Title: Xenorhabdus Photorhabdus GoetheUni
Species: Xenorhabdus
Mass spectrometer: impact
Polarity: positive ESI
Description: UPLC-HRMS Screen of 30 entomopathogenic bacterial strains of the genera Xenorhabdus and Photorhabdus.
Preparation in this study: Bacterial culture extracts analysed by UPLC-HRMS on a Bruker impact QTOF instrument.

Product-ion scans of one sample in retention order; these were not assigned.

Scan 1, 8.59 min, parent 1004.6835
114.090 31
134.096 6
142.085 86
196.133 24
233.165 9
255.172 17
261.160 13
275.176 21
340.260 5
374.244 100
375.247 25
388.259 48
389.262 14
487.328 51
488.331 16
501.344 34
502.346 13
600.413 26
601.415 9
614.424 8
713.497 21
714.497 13

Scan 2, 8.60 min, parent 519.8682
102.066 35
109.073 28
114.090 21
124.079 33
131.087 38
133.085 84
134.095 45
142.085 36
147.101 20
153.100 26
177.112 42
191.127 20
213.160 33
269.703 33
293.187 39
319.236 37
326.243 33
375.779 100
376.279 44
425.313 30
456.321 62
456.821 32

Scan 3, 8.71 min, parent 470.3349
114.090 52
124.079 18
134.095 19
142.085 100
185.165 14
196.133 14
213.159 40
220.168 30
227.177 25
244.134 14
255.170 17
276.709 38
277.211 12
283.717 12
326.242 84
327.245 17
333.255 36
333.754 16
340.260 14
389.794 42
439.327 22
470.335 36

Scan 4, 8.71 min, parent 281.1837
103.055 9
105.067 11
107.084 10
115.052 9
118.965 8
121.073 9
123.116 14
129.065 10
140.105 100
141.109 20
155.058 9
168.102 30
185.017 17
191.087 13
192.092 40
193.095 8
201.045 26
202.078 16
203.080 13
220.088 34
224.149 8
279.088 20

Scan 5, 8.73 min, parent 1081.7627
140.106 8
168.102 33
169.105 3
196.133 7
281.186 100
282.189 18
283.191 3
326.246 3
380.256 8
381.261 2
394.269 36
395.272 9
439.326 3
493.337 28
494.344 4
507.353 22
508.355 6
606.420 4
620.438 7
719.503 6
720.509 2
1081.767 10

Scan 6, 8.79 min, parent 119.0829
95.051 15
103.052 100
104.062 53
105.029 21
109.941 38
115.021 4
115.052 30
115.072 11
115.892 4
116.067 15
117.069 13
119.083 37

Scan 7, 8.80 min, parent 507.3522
102.066 4
114.090 14
124.079 4
133.085 8
134.095 12
140.106 44
142.085 20
168.102 100
169.106 9
177.112 3
196.133 45
197.137 5
251.176 4
281.185 94
282.188 19
307.717 5
364.260 5
364.760 3
394.270 27
395.272 6
437.195 4
507.353 27

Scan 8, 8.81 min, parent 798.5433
140.106 16
141.109 1
168.102 59
169.105 5
196.133 7
281.186 100
282.189 14
283.191 2
394.270 43
395.273 10
396.276 1
507.354 17
508.357 5
668.437 1

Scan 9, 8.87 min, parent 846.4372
119.084 36
120.087 5
129.053 1
133.084 2
135.079 11
136.082 1
142.086 1
147.064 1
177.112 1
281.138 8
282.143 1
326.241 2
415.211 37
416.215 10
417.218 2
432.236 2
437.193 100
438.197 11
439.328 2

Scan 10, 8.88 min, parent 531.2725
101.057 16
102.065 31
103.074 25
109.074 26
114.090 33
119.085 21
124.079 32
129.089 22
131.088 21
133.085 100
134.096 27
138.096 13
140.106 12
142.086 56
146.093 12
147.100 19
168.103 21
177.112 33
213.160 33
227.175 12
326.242 36
340.259 12

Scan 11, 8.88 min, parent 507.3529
102.066 34
103.073 17
109.074 52
114.090 43
116.083 20
124.078 35
131.086 28
133.085 85
134.095 32
140.105 21
142.085 63
147.099 35
168.102 70
175.116 21
177.112 23
182.120 22
196.132 45
213.160 27
281.186 100
394.272 38
437.193 26
507.353 50

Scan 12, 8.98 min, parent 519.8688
101.058 14
102.066 28
109.074 19
124.079 16
131.086 16
133.085 77
142.085 52
146.093 13
153.101 24
168.105 16
177.113 44
185.165 16
191.127 13
213.159 13
227.174 17
293.184 19
326.244 100
327.247 19
340.261 13
437.195 19
439.326 21
519.871 24

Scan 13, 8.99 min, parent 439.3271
114.089 3
122.060 5
133.084 3
140.106 3
142.085 7
154.085 53
155.090 5
157.079 3
168.102 8
213.159 2
244.135 2
254.202 2
269.147 3
279.133 2
281.184 6
282.187 2
283.203 8
326.241 4
333.752 3
437.193 100
437.323 14
439.328 5

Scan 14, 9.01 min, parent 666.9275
102.066 24
103.074 24
109.073 17
124.080 31
129.089 15
131.087 29
133.085 100
146.093 17
147.101 17
153.101 19
168.103 24
175.114 17
177.112 51
182.122 13
191.127 25
221.140 14
239.139 37
310.210 21
326.245 18
338.207 65
339.209 14
451.292 22

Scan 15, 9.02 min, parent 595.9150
101.058 14
102.066 31
103.073 21
109.074 34
124.079 38
129.090 17
131.068 13
131.087 36
133.085 100
138.095 17
142.084 17
146.093 24
147.100 34
153.100 25
154.085 18
168.105 18
175.114 19
177.112 50
191.127 20
221.139 13
235.155 15
326.243 42

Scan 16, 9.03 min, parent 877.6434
114.089 25
124.079 28
129.091 16
133.085 100
140.105 19
143.083 17
147.103 19
153.100 25
168.103 21
177.112 22
196.134 39
213.160 22
239.138 20
281.185 53
304.144 35
326.241 57
327.243 25
394.272 22
439.330 47
493.340 22
538.755 17
552.407 26

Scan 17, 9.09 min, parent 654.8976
101.058 14
102.066 23
103.074 20
109.073 24
124.079 27
129.090 13
131.087 34
133.085 100
134.090 13
138.096 13
140.105 13
146.092 25
147.100 20
153.101 17
168.102 55
177.112 34
191.127 29
197.129 15
221.138 17
239.138 53
310.212 14
338.207 31

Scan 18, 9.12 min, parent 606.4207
102.066 8
109.073 7
114.089 7
124.080 7
131.087 8
133.084 22
140.106 8
142.085 15
146.093 6
168.102 43
177.112 11
185.165 8
196.133 48
197.135 6
213.160 12
267.170 16
326.244 8
380.254 100
381.257 21
493.338 33
494.341 11
606.423 46

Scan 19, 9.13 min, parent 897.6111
140.105 3
142.085 2
168.102 24
169.106 2
196.133 13
197.136 2
239.175 4
267.170 11
268.174 2
281.186 8
380.254 100
381.257 23
382.258 3
394.269 5
493.338 45
494.341 14
495.345 2
507.354 2
606.422 28
607.425 10
608.428 2
767.507 2

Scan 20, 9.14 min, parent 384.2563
95.083 14
134.096 14
140.106 42
142.085 40
151.085 32
168.102 41
179.081 17
196.109 12
197.092 10
208.106 17
213.159 15
244.129 13
282.278 10
292.724 25
297.714 12
360.786 24
361.290 11
369.789 10
378.305 100
378.807 41
379.310 11
380.256 13

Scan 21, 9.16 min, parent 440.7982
114.090 4
134.094 5
140.106 7
142.085 13
154.085 2
168.102 25
169.104 3
213.161 2
227.178 2
239.175 2
244.132 3
281.187 2
297.243 4
298.246 2
303.122 5
303.169 2
326.244 5
377.752 2
380.254 7
437.193 100
438.197 37
439.200 8

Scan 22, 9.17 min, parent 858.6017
103.074 7
114.090 12
124.080 9
133.085 37
142.085 24
175.098 9
177.112 17
196.131 14
213.159 10
244.128 7
303.117 7
324.227 9
326.243 100
327.248 18
437.194 70
437.317 7
438.200 22
439.198 17
439.327 51
440.325 10
552.411 34
553.420 7

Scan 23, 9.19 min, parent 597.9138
122.059 12
124.079 10
131.086 12
133.085 33
134.095 13
142.085 35
154.085 82
155.089 9
168.102 11
177.113 15
213.160 23
269.186 50
281.186 22
312.228 16
326.243 100
327.246 15
374.243 27
425.312 19
437.193 12
439.328 38
487.328 13
538.395 11

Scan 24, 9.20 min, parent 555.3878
102.066 17
109.074 20
114.090 26
124.079 21
131.088 28
133.085 65
138.096 12
141.113 55
142.085 100
146.092 17
147.101 11
153.100 10
154.085 59
168.103 20
177.112 21
227.176 15
255.169 15
269.186 34
281.185 29
326.244 11
340.261 28
453.345 18

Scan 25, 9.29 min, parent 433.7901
107.083 8
111.042 10
114.089 35
115.094 13
119.084 100
120.086 11
129.053 13
133.060 40
135.080 30
136.083 12
140.106 10
142.086 13
143.088 12
168.101 33
178.070 8
229.117 34
245.133 9
272.126 12
281.135 10
303.116 10
359.292 12
380.258 9

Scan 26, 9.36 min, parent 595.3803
101.058 2
102.066 4
103.074 3
114.090 11
131.086 3
133.085 9
142.085 18
146.093 3
154.085 3
168.101 4
177.111 5
196.133 3
213.158 6
227.175 4
241.154 6
255.170 4
288.690 5
326.243 5
340.259 5
564.354 4
592.350 100
593.353 35

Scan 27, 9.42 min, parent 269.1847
95.048 57
95.082 22
105.067 32
117.060 20
122.058 90
124.114 23
127.075 34
135.045 21
137.131 19
139.038 30
143.057 40
144.077 51
152.046 20
152.071 39
153.073 33
154.050 21
168.115 39
181.088 20
210.220 24
211.123 20
231.193 19
267.195 100

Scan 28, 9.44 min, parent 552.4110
101.058 27
102.066 54
109.073 33
114.089 30
131.087 62
133.086 93
140.106 43
141.111 32
142.085 93
144.076 23
147.102 41
168.102 100
177.113 32
182.117 34
185.162 25
196.131 46
213.159 35
227.175 33
312.689 25
326.244 48
366.240 24
538.395 53

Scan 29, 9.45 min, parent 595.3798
101.058 19
102.066 16
109.074 16
124.080 19
131.087 27
133.085 87
138.095 16
142.085 31
147.100 22
153.100 24
177.112 30
191.128 21
213.161 19
241.154 100
326.243 24
340.222 22
354.239 36
475.307 23
524.842 26
525.344 25
592.352 26
595.382 29

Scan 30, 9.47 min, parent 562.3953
102.065 10
103.074 9
114.090 31
122.058 11
133.084 45
142.085 100
143.089 8
146.092 7
147.100 9
153.100 14
154.085 69
177.113 17
191.129 9
227.175 11
255.170 18
269.186 11
283.200 30
284.205 7
340.259 13
388.257 9
453.342 19
560.379 10

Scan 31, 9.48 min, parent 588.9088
102.066 19
103.073 16
109.073 29
114.089 40
124.080 17
129.090 21
131.087 30
133.085 100
138.095 19
142.085 87
147.100 30
153.100 34
160.109 18
168.104 19
177.112 42
182.122 20
191.126 19
281.184 30
326.243 78
340.259 16
351.240 19
439.329 39

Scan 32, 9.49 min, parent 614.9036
102.065 20
103.074 12
109.074 12
114.090 86
116.082 13
124.080 17
129.089 18
131.088 31
133.085 72
138.055 10
138.094 10
142.086 100
146.093 14
147.100 23
153.100 16
168.102 15
175.115 14
177.112 22
196.134 13
213.159 28
281.185 10
326.244 30

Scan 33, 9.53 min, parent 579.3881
102.065 12
103.074 15
109.074 17
114.090 28
124.079 17
129.089 12
131.087 25
133.085 56
134.093 13
138.095 9
142.085 100
147.101 16
154.084 74
155.090 10
160.109 11
177.112 25
191.126 14
269.186 39
275.177 16
388.260 30
389.261 13
501.343 21

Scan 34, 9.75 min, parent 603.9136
114.090 28
133.085 90
142.086 90
147.099 39
160.110 56
168.103 39
177.110 46
232.147 28
241.153 100
281.187 37
288.689 72
326.241 74
354.239 54
369.234 84
369.738 36
380.256 29
422.780 41
425.779 30
469.827 50
503.321 56
531.853 43
559.862 28

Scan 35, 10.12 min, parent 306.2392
105.069 14
115.032 9
120.077 12
125.076 13
125.096 11
129.877 12
130.068 12
134.094 10
145.064 9
157.083 20
162.879 12
195.111 9
212.237 100
217.079 9
228.172 9
241.888 11
252.874 10
254.869 13
265.108 10
282.912 14
304.301 83
306.240 74

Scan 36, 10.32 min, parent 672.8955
140.106 5
168.102 9
169.105 1
239.139 18
240.142 2
310.212 6
311.216 1
338.207 15
339.209 3
451.291 5
452.292 2
542.842 1
620.354 1
623.365 1
661.910 6
662.410 6
662.912 2
669.890 40
670.392 27
670.893 13
671.394 4
672.898 100

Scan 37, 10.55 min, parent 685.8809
140.104 13
142.083 10
168.101 22
177.112 6
215.140 11
239.139 8
310.215 6
326.241 12
338.208 11
339.212 7
528.303 5
547.472 8
566.814 6
605.426 17
612.853 6
623.275 5
680.408 6
680.904 9
681.410 48
681.917 15
683.874 6
685.885 100

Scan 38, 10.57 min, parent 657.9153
140.106 33
141.107 4
143.080 5
168.102 89
169.103 9
185.164 4
197.129 3
211.144 9
213.159 3
215.139 7
239.139 100
240.141 14
286.176 12
296.197 4
310.212 28
311.212 6
338.207 57
339.210 11
357.214 7
451.291 12
452.295 4
569.366 3

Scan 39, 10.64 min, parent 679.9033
140.105 2
168.102 7
211.144 1
239.138 9
240.141 1
310.211 4
326.242 3
338.207 9
339.210 2
451.290 3
452.293 1
627.363 1
630.372 1
630.871 1
668.916 3
669.419 3
669.917 1
670.415 1
676.897 17
677.399 14
677.901 5
679.906 100

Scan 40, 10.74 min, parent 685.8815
140.106 8
168.102 14
211.143 2
215.139 6
239.139 13
310.212 3
338.207 5
339.209 2
386.706 3
387.706 5
458.247 2
492.784 3
507.784 3
508.783 2
529.805 3
578.813 2
614.330 3
680.911 8
681.411 20
681.912 8
683.882 5
685.885 100

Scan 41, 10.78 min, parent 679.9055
140.106 1
168.102 4
239.139 7
240.142 1
253.154 1
310.210 3
338.208 7
339.211 1
451.293 2
480.141 1
500.314 1
549.846 1
623.867 1
630.370 1
630.871 1
668.915 3
669.418 2
669.914 1
676.898 11
677.400 10
677.899 4
679.906 100

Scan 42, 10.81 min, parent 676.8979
114.090 14
140.105 29
154.121 10
168.102 93
169.106 19
182.117 18
239.139 73
240.140 18
253.154 14
281.186 9
310.210 13
338.206 49
339.209 12
352.222 13
378.726 9
451.292 15
623.364 47
623.868 25
624.370 12
630.372 31
630.867 21
676.899 100

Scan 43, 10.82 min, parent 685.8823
140.106 9
142.086 6
168.102 19
182.120 4
190.090 4
239.140 9
253.152 5
326.243 7
338.207 7
385.180 4
393.708 3
486.250 4
501.276 4
547.473 7
624.862 4
680.908 14
681.410 31
681.914 16
682.423 6
683.887 5
684.379 4
685.885 100

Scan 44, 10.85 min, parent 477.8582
112.109 4
131.115 3
140.067 3
140.110 3
142.085 6
155.162 3
170.145 19
184.144 18
240.183 100
241.184 3
253.190 4
296.724 47
297.226 16
326.241 4
338.240 4
339.247 4
366.275 8
377.268 26
377.767 11
378.275 4
433.807 6
434.313 5

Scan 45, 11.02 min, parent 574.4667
107.962 61
133.083 17
134.095 19
142.085 34
153.100 17
154.090 27
157.082 47
169.096 16
197.971 17
207.126 16
216.922 35
217.943 19
226.952 35
284.914 15
289.263 52
336.273 17
353.193 15
377.232 22
441.292 23
499.453 41
500.453 19
574.468 100

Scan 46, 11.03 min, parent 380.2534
96.087 18
107.966 72
112.085 19
119.084 51
123.062 17
129.099 37
138.075 19
140.069 38
141.111 100
197.092 19
209.091 19
213.104 37
222.162 18
245.074 17
253.068 18
263.121 17
275.271 19
309.308 24
315.191 20
346.275 17
363.267 24
370.772 19

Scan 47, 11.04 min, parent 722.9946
114.090 8
142.085 33
154.086 3
185.165 4
190.084 3
196.134 3
213.159 12
214.163 3
227.176 8
269.186 5
303.172 3
326.243 100
327.246 19
328.252 4
388.260 7
439.327 17
440.329 4
482.835 4
552.414 2
588.907 7
589.409 6
589.911 2

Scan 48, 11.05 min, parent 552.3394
95.083 3
114.091 3
142.085 4
160.062 3
175.085 10
176.068 10
194.077 16
195.081 4
213.161 3
259.141 25
260.143 4
276.146 5
291.168 34
292.172 3
393.171 3
405.215 5
411.260 3
436.258 10
437.263 6
439.322 3
455.249 3
552.340 100

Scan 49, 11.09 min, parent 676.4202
140.069 5
140.106 45
141.107 4
154.121 7
168.102 73
169.104 7
182.118 25
211.143 8
229.151 4
239.139 100
240.141 16
253.154 19
300.190 4
310.213 29
315.190 5
324.228 6
338.208 59
339.211 10
352.223 16
385.175 5
451.291 12
583.375 5

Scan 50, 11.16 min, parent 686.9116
114.089 1
133.086 1
140.106 1
168.101 2
182.118 1
213.155 1
239.137 5
253.154 2
310.215 1
324.227 1
338.208 4
352.224 2
451.291 2
547.469 3
548.466 1
675.921 3
676.425 2
676.921 2
683.907 13
684.405 8
684.908 3
686.913 100

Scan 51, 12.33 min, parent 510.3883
122.059 15
123.061 1
138.053 1
139.085 2
154.085 100
155.088 8
165.066 6
171.113 2
269.185 11
270.188 2
345.254 1
363.264 6
364.266 1

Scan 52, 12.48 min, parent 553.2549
99.041 1
103.053 1
107.084 2
111.043 2
119.084 46
120.088 14
129.053 1
133.064 3
133.083 1
134.067 3
135.079 2
136.082 1
226.951 1
236.152 1
263.127 5
264.131 3
265.135 1
398.201 2
419.182 5
532.277 1
533.276 1
553.256 100

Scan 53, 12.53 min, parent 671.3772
98.070 5
112.085 26
119.084 20
120.088 3
133.085 3
141.112 100
142.115 5
263.129 3
265.960 2
267.124 10
323.187 11
324.191 3
397.203 3
415.175 3
433.188 4
459.279 2
489.245 4
527.297 2
531.274 13
532.273 5
545.310 3
601.326 4

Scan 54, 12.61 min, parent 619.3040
117.110 2
119.085 11
142.086 4
173.063 2
205.108 2
205.157 3
216.922 5
220.118 3
220.936 2
226.028 3
228.846 2
269.706 3
276.222 3
303.115 3
353.262 7
357.069 2
375.228 2
419.218 3
601.293 2
608.929 2
617.300 2
619.306 100

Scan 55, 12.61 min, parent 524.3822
95.083 9
109.098 12
239.237 53
240.128 21
241.022 11
241.127 9
313.273 50
314.279 11
357.744 9
358.244 11
359.245 100
359.747 43
360.242 39
360.744 20
361.242 9
387.206 11
403.214 8
405.214 18
407.209 8
461.240 11
479.250 27
481.244 18

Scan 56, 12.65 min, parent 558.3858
133.085 2
141.114 4
158.964 5
175.084 8
176.069 9
184.888 3
194.078 13
194.104 2
201.114 2
226.949 3
259.142 21
260.145 5
276.145 7
291.168 30
353.268 3
411.258 2
417.307 8
442.301 7
443.311 4
461.298 2
462.299 2
558.387 100

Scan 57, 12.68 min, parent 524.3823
107.965 36
122.060 8
129.986 27
133.086 21
134.090 12
154.085 100
177.107 11
226.951 8
252.873 15
269.186 8
283.173 13
283.200 26
289.239 8
327.202 58
329.203 8
353.261 10
354.263 12
359.745 11
360.269 8
363.265 8
423.134 9
477.173 8

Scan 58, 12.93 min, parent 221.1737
95.049 14
96.936 100
97.945 33
98.945 14
102.897 13
103.051 22
105.071 18
108.958 19
109.967 20
113.939 17
114.947 29
119.050 17
121.062 21
126.952 12
126.966 24
137.962 37
138.961 24
141.934 38
158.110 15
160.103 14
162.963 14
209.153 13

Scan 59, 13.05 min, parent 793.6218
95.031 2
108.040 2
122.055 2
136.072 4
137.079 2
150.088 4
164.105 6
178.120 6
192.135 4
206.151 9
220.167 10
221.175 100
222.179 13
223.183 2
248.162 4
250.177 73
251.180 10
266.173 24
267.175 3
294.166 3
362.303 10
408.309 9

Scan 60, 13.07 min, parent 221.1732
95.083 34
96.935 100
97.942 47
105.068 34
107.084 41
111.075 22
111.944 22
114.945 28
115.954 19
121.979 17
122.948 20
124.944 19
125.952 17
126.969 28
137.963 47
138.971 31
141.936 33
152.974 23
155.972 40
165.968 17
169.939 17
170.962 18

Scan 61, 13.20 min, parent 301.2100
95.082 43
97.100 75
98.027 20
103.071 18
105.030 20
109.103 21
115.052 19
117.089 30
123.078 19
125.094 54
131.106 18
184.889 45
192.093 24
193.104 17
212.233 31
257.250 100
258.250 49
264.114 16
275.254 22
298.346 37
299.348 16
301.207 26

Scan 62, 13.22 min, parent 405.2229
108.976 35
161.044 100
162.046 19
163.044 22
177.039 54
178.040 21
179.052 15
193.035 17
229.106 79
230.111 28
231.106 13
245.103 24
246.101 13
247.115 19
261.098 13
263.114 13
297.169 57
315.179 22
365.227 24
366.235 24
383.244 20
405.226 55

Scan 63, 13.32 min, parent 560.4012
138.089 1
162.053 2
175.084 6
176.067 8
179.055 1
194.079 16
226.951 4
259.141 31
260.144 6
261.150 1
276.143 6
277.149 2
291.167 33
292.169 4
413.274 3
419.323 7
444.318 15
445.319 2
463.311 2
464.318 2
528.374 1
560.402 100
